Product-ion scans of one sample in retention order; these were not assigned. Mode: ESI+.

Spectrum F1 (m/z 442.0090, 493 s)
strong (>30%): 196.0011 278.0052
medium (5-30%): 132.0031 360.0060 128.9541
weak (<5%): 140.0679 59.9035

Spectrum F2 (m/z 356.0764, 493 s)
strong (>30%): 134.0186
medium (5-30%): 245.0480 356.0772

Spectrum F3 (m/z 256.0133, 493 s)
strong (>30%): 134.0187
medium (5-30%): 62.9824 174.0112

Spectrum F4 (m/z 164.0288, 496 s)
strong (>30%): 120.0032 62.9824 164.0291

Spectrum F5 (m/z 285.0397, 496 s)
strong (>30%): 134.0187
medium (5-30%): 174.0111 62.9824 285.0404

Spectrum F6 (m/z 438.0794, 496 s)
strong (>30%): 134.0187 356.0774
medium (5-30%): 245.0482 327.0507

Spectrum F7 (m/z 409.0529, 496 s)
strong (>30%): 134.0187 327.0509
medium (5-30%): 245.0478 206.8321
weak (<5%): 128.9533

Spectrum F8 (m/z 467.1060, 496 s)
strong (>30%): 134.0187 356.0774
medium (5-30%): 245.0480

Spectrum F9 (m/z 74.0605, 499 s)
strong (>30%): 56.0502 74.0606
medium (5-30%): 57.0342

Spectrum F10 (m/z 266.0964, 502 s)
strong (>30%): 184.0941 125.0209 128.9534
medium (5-30%): 208.1283

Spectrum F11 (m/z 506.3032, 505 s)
strong (>30%): 184.0942
medium (5-30%): 125.0209 345.1991

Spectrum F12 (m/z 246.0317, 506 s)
strong (>30%): 164.0290 120.0031
medium (5-30%): 62.9823

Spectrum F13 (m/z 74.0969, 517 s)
strong (>30%): 74.0970 56.0502
medium (5-30%): 57.0341
weak (<5%): 53.6729

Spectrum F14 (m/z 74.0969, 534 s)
strong (>30%): 74.0970
medium (5-30%): 56.0501
weak (<5%): 57.0339 57.0536

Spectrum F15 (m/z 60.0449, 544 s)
strong (>30%): 60.0450
medium (5-30%): 60.0643 60.0814

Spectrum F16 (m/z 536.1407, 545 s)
strong (>30%): 200.0402 191.0399
medium (5-30%): 368.0904 536.1411

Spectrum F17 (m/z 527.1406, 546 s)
strong (>30%): 191.0399
medium (5-30%): 359.0904 527.1414

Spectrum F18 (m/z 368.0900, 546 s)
strong (>30%): 200.0403
medium (5-30%): 191.0398 368.0916

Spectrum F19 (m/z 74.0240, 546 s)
strong (>30%): 56.0501
medium (5-30%): 57.0343 74.0247 57.0535

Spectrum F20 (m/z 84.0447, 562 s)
strong (>30%): 84.0448 56.0501

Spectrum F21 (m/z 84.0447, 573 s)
strong (>30%): 84.0448 56.0501

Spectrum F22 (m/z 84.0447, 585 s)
strong (>30%): 84.0448
medium (5-30%): 56.0502
weak (<5%): 73.0303

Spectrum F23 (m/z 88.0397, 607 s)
strong (>30%): 88.0398
medium (5-30%): 70.0658 70.0292

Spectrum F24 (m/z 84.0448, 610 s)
strong (>30%): 84.0449 56.0502
weak (<5%): 50.9245

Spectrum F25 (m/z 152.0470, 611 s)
strong (>30%): 152.0471 58.0658
medium (5-30%): 59.0736
weak (<5%): 124.0753

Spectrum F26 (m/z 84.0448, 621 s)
strong (>30%): 84.0448
medium (5-30%): 56.0502
weak (<5%): 51.8819 58.7835

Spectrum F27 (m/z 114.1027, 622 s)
strong (>30%): 71.0610
medium (5-30%): 114.1016
weak (<5%): 91.0576

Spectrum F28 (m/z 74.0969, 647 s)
strong (>30%): 74.0969
medium (5-30%): 56.0501
weak (<5%): 57.0342 57.0455

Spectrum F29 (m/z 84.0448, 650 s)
strong (>30%): 84.0449 56.0501
weak (<5%): 67.0845

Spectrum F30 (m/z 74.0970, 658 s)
strong (>30%): 74.0970
medium (5-30%): 56.0501
weak (<5%): 57.0343 57.0536 57.0453 62.5016 69.9272 69.7363

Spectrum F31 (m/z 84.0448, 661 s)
strong (>30%): 84.0449 56.0502
weak (<5%): 67.2757 63.4516

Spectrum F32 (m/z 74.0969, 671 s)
strong (>30%): 74.0969
medium (5-30%): 56.0501
weak (<5%): 57.0342 57.0454 57.0533

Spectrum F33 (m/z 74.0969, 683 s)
strong (>30%): 74.0970
medium (5-30%): 56.0502
weak (<5%): 57.0342 57.0453

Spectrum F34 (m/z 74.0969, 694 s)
strong (>30%): 74.0970
medium (5-30%): 56.0502
weak (<5%): 57.0342 57.0536 57.0455 56.7123 63.2977

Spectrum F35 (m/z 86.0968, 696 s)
strong (>30%): 86.0968
medium (5-30%): 69.0705
weak (<5%): 69.0343

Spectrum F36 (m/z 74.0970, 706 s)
strong (>30%): 74.0970
medium (5-30%): 56.0501
weak (<5%): 57.0342 57.0536 57.0454

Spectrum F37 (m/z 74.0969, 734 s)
strong (>30%): 74.0970
medium (5-30%): 56.0501
weak (<5%): 57.0341 59.0641 57.0454 70.0498

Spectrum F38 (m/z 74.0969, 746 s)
strong (>30%): 74.0969
medium (5-30%): 56.0501
weak (<5%): 57.0340 57.0454 57.0535 56.9030

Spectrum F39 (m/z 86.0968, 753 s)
strong (>30%): 86.0968
medium (5-30%): 69.0705
weak (<5%): 69.0452 61.9831 68.0500

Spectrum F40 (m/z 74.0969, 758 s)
strong (>30%): 74.0970
medium (5-30%): 56.0502
weak (<5%): 57.0454 57.0341 57.0533

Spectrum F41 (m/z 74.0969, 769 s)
strong (>30%): 74.0969
medium (5-30%): 56.0501
weak (<5%): 57.0342 57.0534 57.0454 55.0777

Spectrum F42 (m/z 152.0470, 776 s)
strong (>30%): 152.0470 58.0658
medium (5-30%): 59.0736

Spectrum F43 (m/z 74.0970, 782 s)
strong (>30%): 74.0969
medium (5-30%): 56.0502
weak (<5%): 57.0341 57.0536 57.0453

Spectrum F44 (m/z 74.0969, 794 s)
strong (>30%): 74.0970
medium (5-30%): 56.0502
weak (<5%): 57.0342 57.0534 57.0453 66.9038 70.0445

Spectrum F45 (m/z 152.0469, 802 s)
strong (>30%): 152.0470 58.0658
medium (5-30%): 59.0736

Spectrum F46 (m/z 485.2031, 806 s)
strong (>30%): 177.0607
medium (5-30%): 485.2037 331.1320

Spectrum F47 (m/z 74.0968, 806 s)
strong (>30%): 74.0969
medium (5-30%): 56.0502
weak (<5%): 57.0454 57.0341 57.0534

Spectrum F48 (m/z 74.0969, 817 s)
strong (>30%): 74.0969
medium (5-30%): 56.0501 57.0341
weak (<5%): 57.0454 57.0536

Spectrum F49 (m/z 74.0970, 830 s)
strong (>30%): 74.0970
medium (5-30%): 56.0502
weak (<5%): 57.0343 57.0455 57.0535

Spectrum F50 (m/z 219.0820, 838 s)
strong (>30%): 219.0824 159.0502 177.0606
medium (5-30%): 62.9825 86.9932
weak (<5%): 202.0563

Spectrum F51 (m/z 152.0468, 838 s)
strong (>30%): 152.0470 58.0658 59.0736

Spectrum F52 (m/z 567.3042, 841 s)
strong (>30%): 219.0827
medium (5-30%): 393.1932 159.0500

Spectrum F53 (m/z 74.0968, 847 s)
strong (>30%): 74.0970
medium (5-30%): 56.0501
weak (<5%): 57.0341 57.0454 57.0535 70.3729

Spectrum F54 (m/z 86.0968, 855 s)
strong (>30%): 86.0968
medium (5-30%): 69.0704
weak (<5%): 69.0342 58.0657

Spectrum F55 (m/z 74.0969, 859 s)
strong (>30%): 74.0969
medium (5-30%): 56.0502
weak (<5%): 57.0342 57.0535 57.0454 53.6582

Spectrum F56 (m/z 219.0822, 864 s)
strong (>30%): 219.0824 159.0502 177.0606
medium (5-30%): 62.9823
weak (<5%): 210.1608 86.9933

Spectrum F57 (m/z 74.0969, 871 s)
strong (>30%): 74.0970
medium (5-30%): 56.0502
weak (<5%): 57.0342 57.0452 57.0536 69.1510 63.6123 51.2722

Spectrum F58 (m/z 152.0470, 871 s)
strong (>30%): 152.0470 58.0658 59.0736
weak (<5%): 135.0656

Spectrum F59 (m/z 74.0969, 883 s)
strong (>30%): 74.0970
medium (5-30%): 56.0502
weak (<5%): 57.0341 57.0452 57.0535 62.0355

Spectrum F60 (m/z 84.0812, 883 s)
strong (>30%): 84.0812
medium (5-30%): 56.0502
weak (<5%): 67.0548 55.0548

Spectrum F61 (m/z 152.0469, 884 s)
strong (>30%): 152.0470 58.0658 59.0736
weak (<5%): 135.0663 134.0589

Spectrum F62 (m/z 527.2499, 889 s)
strong (>30%): 191.0764
medium (5-30%): 527.2508 359.1639

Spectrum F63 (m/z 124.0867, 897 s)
strong (>30%): 119.0189 124.0866
medium (5-30%): 101.0086 83.0609

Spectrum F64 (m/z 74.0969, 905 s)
strong (>30%): 74.0970
medium (5-30%): 56.0502 57.0343
weak (<5%): 57.0455 57.0536 52.8280 62.9024

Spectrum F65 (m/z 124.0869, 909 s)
strong (>30%): 119.0190 124.0867
medium (5-30%): 101.0086 83.0607

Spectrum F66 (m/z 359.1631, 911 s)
strong (>30%): 191.0763
medium (5-30%): 359.1649

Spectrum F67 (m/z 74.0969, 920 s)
strong (>30%): 74.0970
medium (5-30%): 56.0502
weak (<5%): 57.0341 57.0453 57.0536 60.0067

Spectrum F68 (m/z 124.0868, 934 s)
strong (>30%): 119.0189 124.0866
medium (5-30%): 101.0085

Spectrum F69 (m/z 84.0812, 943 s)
strong (>30%): 84.0812
medium (5-30%): 56.0502
weak (<5%): 67.0547

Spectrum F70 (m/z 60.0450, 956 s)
strong (>30%): 60.0450 60.0644
medium (5-30%): 60.0814

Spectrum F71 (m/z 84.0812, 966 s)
strong (>30%): 84.0812 56.0501

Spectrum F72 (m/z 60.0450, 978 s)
strong (>30%): 60.0451 60.0644
medium (5-30%): 60.0585 60.0816

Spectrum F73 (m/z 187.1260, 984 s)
strong (>30%): 88.0218 187.1249 83.0858
medium (5-30%): 109.0760 55.0370

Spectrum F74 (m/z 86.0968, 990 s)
strong (>30%): 86.0968
medium (5-30%): 69.0704
weak (<5%): 58.0658 68.0500

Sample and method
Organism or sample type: Homo sapiens
Instrument: Q-Exactive HF
Time: before training
Treatment: before mindfulness training (control)
Title: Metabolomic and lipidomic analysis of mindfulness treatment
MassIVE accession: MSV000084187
